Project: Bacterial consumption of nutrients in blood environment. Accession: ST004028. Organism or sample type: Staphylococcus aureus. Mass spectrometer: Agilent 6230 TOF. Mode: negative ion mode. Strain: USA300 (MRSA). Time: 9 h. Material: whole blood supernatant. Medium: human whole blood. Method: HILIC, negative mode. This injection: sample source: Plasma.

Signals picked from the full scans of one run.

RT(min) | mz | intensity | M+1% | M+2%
7.29 | 1130.742 | 7.8e3 | 74 | -
7.29 | 1172.721 | 6.9e3 | - | -
7.31 | 714.842 | 1.5e4 | - | -
7.31 | 1028.768 | 1.4e4 | - | -
7.31 | 858.784 | 1.0e4 | - | -
7.31 | 926.772 | 9.3e3 | - | -
7.31 | 1138.738 | 7.8e3 | 66 | -
7.31 | 537.889 | 7.8e3 | - | -
7.32 | 1021.631 | 9.8e3 | - | -
7.32 | 1180.718 | 8.6e3 | - | -
7.32 | 910.788 | 7.1e3 | - | -
7.36 | 748.826 | 1.1e4 | - | -
7.36 | 469.902 | 6.9e3 | - | -
7.41 | 824.806 | 3.0e4 | 29 | -
7.41 | 680.840 | 9.6e3 | - | -
7.41 | 1104.736 | 7.5e3 | - | -
7.41 | 612.851 | 6.3e3 | - | -
7.42 | 892.793 | 2.1e4 | - | -
7.42 | 664.856 | 6.2e3 | - | -
7.44 | 934.776 | 1.1e4 | 47 | -
7.44 | 1112.728 | 1.1e4 | - | -
7.44 | 1002.762 | 8.7e3 | 58 | -
7.46 | 758.820 | 7.8e3 | - | -
7.46 | 826.806 | 7.7e3 | - | -
7.47 | 866.789 | 1.2e4 | - | -
7.47 | 790.800 | 1.2e4 | 41 | -
7.47 | 900.774 | 7.7e3 | 67 | -
7.47 | 317.950 | 6.6e3 | - | -
7.47 | 1188.701 | 6.1e3 | - | -
7.49 | 757.822 | 9.1e3 | - | -
7.49 | 1078.724 | 8.0e3 | - | -
7.51 | 842.795 | 7.2e3 | - | -
7.52 | 638.845 | 7.5e3 | - | -
7.54 | 689.835 | 9.4e3 | - | -
7.54 | 622.846 | 9.1e3 | - | -
7.54 | 774.815 | 8.5e3 | - | -
7.62 | 976.755 | 1.4e4 | 43 | -
7.62 | 832.785 | 8.8e3 | - | -
7.62 | 909.771 | 6.9e3 | - | -
7.69 | 401.914 | 6.4e3 | - | -
7.71 | 942.750 | 7.5e3 | - | -
7.72 | 1038.004 | 8.6e3 | - | -
7.72 | 301.061 | 7.0e3 | - | -
7.72 | 1035.724 | 6.8e3 | - | -
7.74 | 722.817 | 1.1e4 | - | -
7.76 | 1086.723 | 7.0e3 | - | -
7.76 | 1146.712 | 6.9e3 | - | -
7.76 | 1062.734 | 6.0e3 | - | -
7.77 | 1026.719 | 5.9e3 | - | -
7.79 | 706.818 | 7.6e3 | - | -
7.81 | 840.780 | 2.3e4 | - | -
7.81 | 940.702 | 8.0e3 | - | -
7.82 | 774.806 | 9.0e3 | - | -
7.84 | 798.802 | 1.2e4 | - | -
7.84 | 773.797 | 8.0e3 | - | -
7.86 | 1120.712 | 9.0e3 | - | -
7.87 | 654.833 | 8.9e3 | - | -
7.87 | 111.850 | 7.5e3 | - | -
7.87 | 1196.691 | 7.3e3 | - | -
7.89 | 968.760 | 7.9e3 | - | -
7.91 | 1021.621 | 9.4e3 | - | -
7.91 | 1128.704 | 8.6e3 | - | -
7.92 | 1010.740 | 7.4e3 | - | -
7.92 | 570.837 | 5.9e3 | - | -
7.96 | 554.857 | 9.1e3 | - | -
7.97 | 908.768 | 1.9e4 | - | -
7.97 | 690.833 | 8.0e3 | - | -
7.97 | 1154.710 | 6.8e3 | - | -
8.01 | 874.763 | 8.2e3 | - | -
8.02 | 182.985 | 6.5e3 | - | -
8.02 | 884.794 | 6.0e3 | - | -
8.04 | 1022.721 | 6.9e3 | - | -
8.06 | 841.784 | 8.0e3 | - | -
8.07 | 112.039 | 9.3e3 | - | -
8.09 | 1044.742 | 1.2e4 | - | -
8.09 | 950.750 | 8.9e3 | - | -
8.09 | 402.908 | 7.4e3 | - | -
8.09 | 136.986 | 6.1e3 | - | -
8.09 | 1052.725 | 6.0e3 | - | -
8.11 | 401.914 | 6.1e3 | - | -
8.12 | 842.786 | 8.0e3 | - | -
8.12 | 1023.746 | 6.6e3 | - | -
8.12 | 612.848 | 6.1e3 | - | -
8.14 | 662.829 | 1.1e4 | - | -
8.16 | 154.976 | 1.1e4 | - | -
8.19 | 621.849 | 7.6e3 | - | -
8.19 | 88.004 | 5.9e3 | - | -
8.21 | 882.763 | 8.6e3 | - | -
8.21 | 850.806 | 6.6e3 | - | -
8.21 | 1061.719 | 5.9e3 | - | -
8.24 | 470.896 | 7.7e3 | - | -
8.26 | 746.485 | 2.1e4 | - | -
8.26 | 924.742 | 1.4e4 | - | -
8.26 | 730.815 | 1.2e4 | - | -
8.26 | 992.729 | 1.0e4 | - | -
8.26 | 916.748 | 6.3e3 | - | -
8.27 | 764.800 | 8.8e3 | - | -
8.29 | 1021.620 | 1.0e4 | - | -
8.29 | 738.796 | 6.9e3 | - | -
8.31 | 701.484 | 1.3e4 | 29 | -
8.31 | 696.811 | 8.3e3 | - | -
8.32 | 747.490 | 7.6e3 | - | -
8.32 | 458.868 | 6.6e3 | - | -
8.34 | 334.922 | 7.2e3 | - | -
8.34 | 90.117 | 6.5e3 | - | -
8.42 | 746.790 | 1.1e4 | 48 | -
8.42 | 1008.706 | 8.0e3 | - | -
8.46 | 1021.602 | 9.2e3 | - | -
8.47 | 1060.717 | 9.5e3 | - | -
8.47 | 654.816 | 7.3e3 | - | -
8.49 | 594.843 | 7.6e3 | - | -
8.49 | 1144.683 | 6.9e3 | - | -
8.49 | 1010.714 | 6.6e3 | - | -
8.51 | 772.793 | 2.8e4 | - | -
8.51 | 722.801 | 7.2e3 | 50 | -
8.51 | 748.807 | 6.0e3 | - | -
8.52 | 90.126 | 6.8e3 | - | -
8.52 | 526.856 | 6.4e3 | - | -
8.54 | 1076.695 | 7.4e3 | - | -
8.54 | 984.734 | 6.2e3 | - | -
8.56 | 680.827 | 6.2e3 | - | -
8.57 | 814.776 | 9.5e3 | - | -
8.57 | 178.841 | 7.7e3 | - | -
8.59 | 1094.703 | 6.0e3 | - | -
8.61 | 705.810 | 8.6e3 | - | -
8.61 | 898.740 | 7.7e3 | 50 | -
8.61 | 145.976 | 6.7e3 | - | -
8.61 | 334.925 | 6.1e3 | - | -
8.62 | 1022.694 | 8.3e3 | - | -
8.62 | 266.935 | 8.0e3 | - | -
8.66 | 939.636 | 2.5e4 | - | -
8.66 | 856.754 | 1.7e4 | 37 | -
8.66 | 940.667 | 1.6e4 | - | -
8.66 | 610.817 | 8.9e3 | - | -
8.66 | 848.758 | 6.9e3 | - | -
8.66 | 942.717 | 6.6e3 | - | -
8.66 | 764.780 | 6.3e3 | - | -
8.66 | 265.940 | 6.2e3 | - | -
8.67 | 486.869 | 8.4e3 | - | -
8.67 | 1026.709 | 6.0e3 | 63 | -
8.69 | 238.931 | 7.1e3 | - | -
8.69 | 942.695 | 6.1e3 | - | -
8.71 | 941.655 | 1.1e4 | - | -
8.71 | 678.803 | 1.1e4 | 39 | -
8.71 | 706.815 | 1.0e4 | - | -
8.71 | 830.752 | 8.1e3 | - | -
8.74 | 1038.002 | 8.0e3 | - | -
8.74 | 198.009 | 6.5e3 | - | -
8.76 | 182.986 | 8.3e3 | - | -
8.77 | 704.805 | 3.0e4 | - | -
8.77 | 1119.712 | 6.8e3 | - | -
8.79 | 181.976 | 1.2e4 | - | -
8.79 | 638.820 | 9.2e3 | - | -
8.79 | 176.842 | 5.8e3 | - | -
8.81 | 940.690 | 1.3e4 | - | -
8.81 | 136.987 | 1.1e4 | - | -
8.81 | 1021.642 | 1.0e4 | - | -
8.81 | 858.755 | 7.7e3 | - | -
8.82 | 145.971 | 8.8e3 | - | -
8.82 | 670.801 | 6.9e3 | - | -
8.84 | 542.830 | 7.7e3 | - | -
8.86 | 474.842 | 7.8e3 | - | -
8.86 | 322.893 | 7.1e3 | - | -
8.87 | 266.932 | 9.0e3 | - | -
8.87 | 1024.681 | 8.0e3 | - | -
8.89 | 218.933 | 3.1e4 | - | -
8.89 | 636.818 | 2.8e4 | 22 | -
8.89 | 788.767 | 2.1e4 | 35 | -
8.89 | 874.739 | 7.4e3 | - | -
8.89 | 712.780 | 6.4e3 | - | -
8.91 | 780.769 | 6.6e3 | - | -
8.91 | 390.880 | 6.0e3 | - | -
8.92 | 762.766 | 9.7e3 | - | -
8.92 | 254.907 | 6.0e3 | - | -
8.94 | 872.728 | 1.4e4 | 37 | -
8.94 | 254.906 | 7.0e3 | - | -
8.96 | 958.701 | 6.5e3 | - | -
8.96 | 721.786 | 6.5e3 | - | -
8.96 | 914.716 | 6.0e3 | 74 | -
8.96 | 653.798 | 6.0e3 | - | -
8.97 | 694.778 | 8.7e3 | - | -
8.97 | 1092.669 | 6.3e3 | - | -
8.99 | 568.830 | 2.8e4 | 18 | 30
8.99 | 210.967 | 7.2e3 | - | -
8.99 | 822.732 | 7.2e3 | - | -
8.99 | 406.855 | 7.1e3 | - | -
9.01 | 722.784 | 9.3e3 | - | -
9.01 | 220.938 | 6.8e3 | - | -
9.01 | 846.730 | 6.7e3 | - | -
9.02 | 720.779 | 2.4e4 | - | -
9.02 | 804.739 | 2.0e4 | - | -
9.02 | 778.738 | 8.0e3 | 42 | -
9.02 | 686.768 | 6.4e3 | - | -
9.04 | 212.954 | 1.2e4 | - | -
9.04 | 502.843 | 8.6e3 | - | -
9.04 | 796.732 | 6.4e3 | - | -
9.06 | 1021.614 | 1.1e4 | - | -
9.06 | 956.689 | 1.1e4 | - | -
9.06 | 654.793 | 1.0e4 | - | -
9.06 | 418.881 | 7.7e3 | - | -
9.07 | 500.844 | 3.0e4 | - | -
9.07 | 145.967 | 7.5e3 | - | -
9.07 | 880.693 | 5.9e3 | 70 | -
9.11 | 652.792 | 2.7e4 | - | -
9.11 | 736.753 | 2.3e4 | 27 | -
9.11 | 820.714 | 2.0e4 | - | -
9.11 | 888.699 | 1.3e4 | 47 | 63
9.11 | 301.061 | 1.2e4 | - | -
9.11 | 972.663 | 1.1e4 | 47 | -
9.11 | 906.677 | 7.8e3 | - | -
9.11 | 1040.641 | 6.8e3 | - | -
9.11 | 990.656 | 6.3e3 | - | -
9.11 | 744.721 | 5.9e3 | - | -
9.12 | 350.894 | 8.8e3 | - | -
9.12 | 794.712 | 8.0e3 | - | -
9.12 | 694.768 | 6.5e3 | - | -
9.14 | 186.917 | 7.0e3 | - | -
9.14 | 878.677 | 6.9e3 | - | -
9.14 | 952.659 | 5.9e3 | - | -
9.16 | 584.804 | 2.7e4 | - | -
9.16 | 940.650 | 1.2e4 | 70 | -
9.16 | 586.805 | 1.0e4 | - | -
9.16 | 738.756 | 9.9e3 | - | -
9.16 | 862.698 | 7.0e3 | - | -
9.16 | 728.734 | 6.9e3 | - | -
9.16 | 974.662 | 6.2e3 | - | -
9.16 | 669.773 | 6.2e3 | - | -
9.17 | 660.750 | 6.0e3 | - | -
9.19 | 1017.656 | 2.5e4 | 57 | 24
9.19 | 670.767 | 1.1e4 | - | -
9.19 | 754.729 | 1.1e4 | - | -
9.21 | 752.727 | 2.2e4 | - | -
9.21 | 253.091 | 8.2e3 | - | -
9.21 | 207.085 | 6.2e3 | - | -
9.22 | 822.714 | 9.7e3 | - | -
9.22 | 988.638 | 9.6e3 | 48 | -
9.22 | 1140.580 | 5.9e3 | - | -
9.26 | 130.957 | 2.6e4 | - | -
9.26 | 302.003 | 8.8e3 | - | -
9.26 | 90.131 | 8.5e3 | - | -
9.26 | 1088.577 | 6.1e3 | - | -
9.27 | 684.740 | 2.0e4 | - | -
9.27 | 700.716 | 1.2e4 | - | -
9.27 | 450.829 | 1.0e4 | - | -
9.27 | 434.855 | 9.9e3 | - | -
9.27 | 784.681 | 8.3e3 | - | -
9.27 | 1004.615 | 7.6e3 | - | -
9.27 | 786.694 | 7.1e3 | - | -
9.27 | 896.661 | 6.7e3 | - | -
9.27 | 1006.623 | 6.4e3 | - | -
9.29 | 904.675 | 1.3e4 | - | -
9.29 | 852.665 | 1.3e4 | - | -
9.29 | 282.907 | 1.0e4 | - | -
9.31 | 302.998 | 2.4e4 | - | -
9.31 | 532.791 | 1.9e4 | - | -
9.31 | 836.689 | 1.8e4 | 36 | -
9.31 | 920.654 | 1.2e4 | 39 | -
9.31 | 1022.585 | 9.6e3 | - | -
9.31 | 753.732 | 7.0e3 | - | -
9.31 | 938.639 | 6.4e3 | - | -
9.31 | 868.646 | 6.4e3 | - | -
9.32 | 448.830 | 2.9e4 | 13 | -
9.32 | 380.843 | 1.7e4 | - | -
9.32 | 990.641 | 7.0e3 | - | -
9.32 | 828.675 | 6.8e3 | - | -
9.32 | 548.767 | 6.7e3 | - | -
9.32 | 685.747 | 6.7e3 | - | -
9.32 | 1072.600 | 6.4e3 | 70 | 88
9.34 | 1021.604 | 1.1e4 | - | -
9.36 | 616.753 | 1.5e4 | - | -
9.36 | 366.867 | 1.1e4 | - | -
9.36 | 214.920 | 9.4e3 | - | -
9.36 | 213.937 | 7.0e3 | - | -
9.36 | 136.991 | 6.4e3 | - | -
9.37 | 516.817 | 3.0e4 | - | -
9.37 | 518.817 | 1.2e4 | - | -
9.37 | 838.691 | 1.2e4 | - | -
9.37 | 145.970 | 9.4e3 | - | -
9.37 | 854.670 | 9.4e3 | - | -
9.37 | 702.728 | 8.9e3 | - | -
9.37 | 922.657 | 8.2e3 | - | -
9.37 | 936.630 | 7.9e3 | - | -
9.37 | 618.755 | 7.5e3 | - | -
9.37 | 812.696 | 6.9e3 | - | -
9.37 | 912.638 | 6.5e3 | - | -
9.37 | 632.734 | 6.0e3 | - | -
9.39 | 768.702 | 1.5e4 | 47 | 63
9.39 | 686.742 | 1.2e4 | - | -
9.39 | 744.711 | 6.7e3 | - | -
9.39 | 676.724 | 5.8e3 | - | -
9.41 | 1022.606 | 9.4e3 | - | -
9.42 | 534.790 | 9.0e3 | - | -
9.42 | 590.753 | 7.0e3 | - | -
9.44 | 600.778 | 2.6e4 | - | -
9.44 | 296.881 | 2.6e4 | - | -
9.44 | 668.766 | 2.6e4 | - | -
9.44 | 581.524 | 9.3e3 | - | -
9.44 | 253.094 | 8.9e3 | - | -
9.44 | 1056.621 | 7.2e3 | - | -
9.46 | 464.804 | 1.1e4 | - | -
9.46 | 602.779 | 1.1e4 | - | -
9.46 | 298.880 | 7.6e3 | - | -
9.46 | 826.667 | 7.1e3 | - | -
9.46 | 382.842 | 6.8e3 | - | -
9.46 | 120.929 | 6.0e3 | - | -
9.46 | 438.804 | 5.9e3 | - | -
9.47 | 742.702 | 9.0e3 | - | -
9.47 | 1038.005 | 8.2e3 | - | -
9.49 | 331.002 | 1.0e4 | - | -
9.49 | 810.688 | 8.2e3 | - | -
9.49 | 854.673 | 7.9e3 | - | -
9.49 | 933.600 | 7.7e3 | - | -
9.49 | 674.718 | 6.3e3 | - | -
9.49 | 760.694 | 5.9e3 | - | -
9.52 | 880.677 | 6.0e3 | - | -
9.54 | 198.014 | 7.8e3 | - | -
9.56 | 726.728 | 8.3e3 | - | -
9.56 | 934.609 | 5.9e3 | - | -
9.59 | 213.935 | 8.0e3 | - | -
9.61 | 332.993 | 9.7e3 | - | -
9.61 | 223.080 | 9.0e3 | - | -
9.61 | 354.841 | 7.0e3 | - | -
9.64 | 337.075 | 2.6e4 | 16 | -
9.64 | 1023.622 | 6.0e3 | - | -
9.66 | 344.961 | 1.0e4 | - | -
9.66 | 806.742 | 7.6e3 | - | -
9.66 | 120.927 | 6.9e3 | - | -
9.66 | 496.906 | 6.2e3 | - | -
9.66 | 512.882 | 5.9e3 | - | -
9.67 | 239.017 | 2.9e4 | - | -
9.67 | 321.081 | 1.6e4 | - | -
9.67 | 276.972 | 1.1e4 | - | -
9.67 | 260.998 | 1.1e4 | - | -
9.67 | 296.976 | 7.3e3 | - | -
9.67 | 360.937 | 7.1e3 | - | -
9.67 | 693.438 | 5.8e3 | - | -
9.69 | 260.996 | 1.2e4 | - | -
9.69 | 412.945 | 6.9e3 | - | -
9.69 | 732.807 | 6.4e3 | - | -
9.69 | 816.761 | 6.0e3 | - | -
9.71 | 269.088 | 1.1e4 | - | -
9.71 | 223.074 | 9.4e3 | - | -
9.71 | 428.920 | 7.8e3 | - | -
9.71 | 506.790 | 7.6e3 | - | -
9.71 | 349.103 | 6.6e3 | - | -
9.71 | 596.841 | 6.1e3 | - | -
9.72 | 198.946 | 1.3e4 | - | -
9.72 | 580.867 | 7.3e3 | - | -
9.72 | 360.933 | 7.0e3 | - | -
9.76 | 145.964 | 1.3e4 | - | -
9.76 | 1021.612 | 1.1e4 | - | -
9.76 | 250.131 | 6.5e3 | - | -
9.77 | 181.977 | 1.0e4 | - | -
9.77 | 270.879 | 7.6e3 | - | -
9.77 | 919.666 | 6.0e3 | - | -
9.79 | 198.012 | 1.1e4 | - | -
9.81 | 686.750 | 6.3e3 | - | -
9.82 | 124.989 | 7.3e3 | - | -
9.82 | 418.883 | 6.4e3 | - | -
9.82 | 956.685 | 6.0e3 | - | -
9.84 | 223.070 | 9.0e3 | - | -
9.84 | 1038.010 | 7.6e3 | - | -
9.87 | 194.973 | 8.9e3 | - | -
9.89 | 644.769 | 7.9e3 | - | -
9.89 | 660.743 | 6.6e3 | - | -
9.91 | 154.975 | 1.4e4 | - | -
9.91 | 90.136 | 1.1e4 | - | -
9.91 | 658.741 | 7.9e3 | - | -
9.91 | 810.696 | 6.3e3 | - | -
9.91 | 63.983 | 5.9e3 | - | -
9.94 | 461.335 | 1.4e4 | - | -
9.94 | 90.126 | 1.1e4 | - | -
9.94 | 404.266 | 1.0e4 | - | -
9.94 | 250.127 | 8.8e3 | - | -
9.94 | 574.778 | 8.5e3 | - | -
9.94 | 796.715 | 7.8e3 | - | -
9.94 | 449.268 | 6.0e3 | - | -
9.94 | 576.777 | 6.0e3 | - | -
9.96 | 118.930 | 1.6e4 | - | -
9.96 | 266.934 | 1.1e4 | - | -
9.96 | 579.380 | 9.3e3 | 53 | -
9.97 | 507.338 | 1.4e4 | - | -
9.99 | 339.226 | 2.7e4 | - | -
9.99 | 642.765 | 9.0e3 | - | -
9.99 | 208.974 | 7.0e3 | - | -
9.99 | 940.685 | 6.5e3 | - | -
9.99 | 214.006 | 6.2e3 | - | -
9.99 | 712.752 | 6.0e3 | - | -
9.99 | 302.000 | 5.9e3 | - | -
10.01 | 223.053 | 9.4e3 | - | -
10.02 | 301.068 | 1.5e4 | 28 | -
10.02 | 220.944 | 1.3e4 | - | -
10.02 | 794.718 | 7.5e3 | - | -
10.02 | 262.910 | 6.9e3 | - | -
10.02 | 260.909 | 6.3e3 | - | -
10.04 | 226.058 | 7.2e3 | - | -
10.04 | 256.129 | 6.2e3 | - | -
10.06 | 338.867 | 9.5e3 | - | -
10.06 | 515.388 | 8.0e3 | - | -
10.07 | 1021.642 | 1.1e4 | - | -
